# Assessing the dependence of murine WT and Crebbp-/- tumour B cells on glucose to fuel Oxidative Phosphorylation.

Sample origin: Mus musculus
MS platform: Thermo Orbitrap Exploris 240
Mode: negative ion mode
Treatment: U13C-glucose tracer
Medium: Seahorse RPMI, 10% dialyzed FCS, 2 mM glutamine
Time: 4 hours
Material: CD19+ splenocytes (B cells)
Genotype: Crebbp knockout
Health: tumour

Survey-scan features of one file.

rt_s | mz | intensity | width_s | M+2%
849 | 250.948 | 2.0e5 | 117 | -
849 | 314.886 | 7.7e4 | 94 | -
850 | 154.960 | 5.3e4 | 94 | -
851 | 73.030 | 4.0e5 | 17 | -
852 | 272.883 | 1.9e5 | 4 | -
852 | 74.025 | 1.2e5 | 16 | -
853 | 162.960 | 8.5e4 | 11 | -
854 | 172.958 | 6.7e5 | 5 | -
854 | 94.993 | 3.4e5 | 88 | -
857 | 254.919 | 1.3e5 | 98 | -
859 | 195.906 | 6.6e5 | 4 | -
859 | 117.929 | 3.9e5 | 4 | -
859 | 272.883 | 3.9e5 | 6 | -
859 | 192.911 | 2.3e5 | 6 | -
859 | 114.934 | 1.7e5 | 4 | -
859 | 196.903 | 1.0e5 | 6 | -
859 | 118.918 | 6.9e4 | 5 | -
861 | 94.993 | 3.4e5 | 8 | -
862 | 80.965 | 6.9e5 | 19 | -
862 | 90.971 | 3.8e5 | 36 | -
862 | 168.961 | 3.9e4 | 106 | -
863 | 91.022 | 4.9e5 | 4 | -
863 | 73.030 | 4.0e5 | 4 | -
863 | 74.025 | 1.2e5 | 6 | -
866 | 81.046 | 4.4e5 | 22 | -
867 | 172.970 | 1.3e5 | 120 | -
870 | 94.993 | 3.6e5 | 36 | -
870 | 162.960 | 1.3e5 | 14 | -
870 | 74.025 | 1.2e5 | 4 | -
871 | 156.943 | 1.6e5 | 198 | -
875 | 140.966 | 6.4e4 | 140 | -
876 | 354.878 | 4.8e4 | 78 | -
877 | 162.960 | 2.1e5 | 7 | -
878 | 195.906 | 3.3e5 | 4 | -
878 | 117.929 | 2.6e5 | 4 | -
878 | 272.883 | 1.8e5 | 4 | -
878 | 114.934 | 1.3e5 | 5 | -
878 | 192.911 | 1.1e5 | 4 | -
878 | 118.918 | 6.5e4 | 4 | -
880 | 206.047 | 1.6e5 | 254 | -
882 | 180.958 | 1.3e5 | 48 | -
883 | 196.936 | 6.7e4 | 33 | -
883 | 222.915 | 2.1e5 | 46 | -
883 | 290.029 | 7.4e4 | 29 | -
883 | 294.912 | 5.8e4 | 29 | -
883 | 280.873 | 5.0e4 | 31 | -
885 | 346.845 | 4.4e4 | 18 | -
887 | 234.945 | 6.8e4 | 21 | -
888 | 224.916 | 1.8e5 | 21 | -
888 | 272.019 | 8.9e4 | 45 | -
888 | 204.913 | 6.4e4 | 26 | -
888 | 288.887 | 4.3e4 | 15 | -
889 | 262.907 | 2.0e5 | 26 | -
889 | 312.011 | 1.8e5 | 22 | -
889 | 246.930 | 1.4e5 | 20 | -
889 | 117.929 | 9.4e4 | 4 | -
889 | 272.883 | 7.3e4 | 6 | -
889 | 192.911 | 6.6e4 | 6 | -
889 | 300.917 | 5.4e4 | 16 | -
890 | 377.983 | 1.1e5 | 19 | -
890 | 244.906 | 9.1e4 | 14 | -
890 | 310.878 | 7.8e4 | 16 | -
890 | 312.902 | 5.2e4 | 17 | -
891 | 328.879 | 2.0e5 | 16 | -
891 | 264.908 | 1.5e5 | 16 | -
891 | 370.872 | 1.5e5 | 10 | -
891 | 394.851 | 1.4e5 | 12 | -
891 | 352.894 | 9.5e4 | 13 | -
891 | 286.922 | 7.1e4 | 13 | -
891 | 330.880 | 6.9e4 | 14 | -
891 | 368.872 | 4.0e4 | 13 | -
892 | 122.968 | 6.2e5 | 9 | -
892 | 500.815 | 9.6e4 | 8 | -
892 | 304.901 | 7.8e4 | 10 | -
892 | 416.842 | 7.8e4 | 10 | -
892 | 418.866 | 7.7e4 | 10 | -
892 | 350.870 | 7.2e4 | 10 | -
892 | 320.874 | 4.2e4 | 5 | -
893 | 434.843 | 1.3e5 | 10 | -
893 | 436.844 | 1.3e5 | 8 | -
893 | 336.889 | 1.1e5 | 8 | -
893 | 417.975 | 8.5e4 | 11 | -
893 | 250.921 | 7.1e4 | 8 | -
893 | 458.826 | 6.9e4 | 10 | -
893 | 258.909 | 6.0e4 | 13 | -
893 | 483.947 | 5.5e4 | 10 | -
893 | 606.779 | 5.3e4 | 8 | -
893 | 611.956 | 4.8e4 | 9 | -
893 | 476.837 | 4.6e4 | 7 | -
893 | 522.806 | 3.9e4 | 5 | -
894 | 344.877 | 2.5e5 | 7 | -
894 | 291.895 | 2.0e5 | 8 | -
894 | 364.873 | 2.0e5 | 8 | -
894 | 397.859 | 1.9e5 | 8 | -
894 | 311.891 | 1.8e5 | 8 | -
894 | 376.865 | 1.4e5 | 7 | -
894 | 356.885 | 1.3e5 | 8 | -
894 | 303.903 | 1.2e5 | 9 | -
894 | 670.755 | 8.0e4 | 7 | -
894 | 323.883 | 7.9e4 | 7 | -
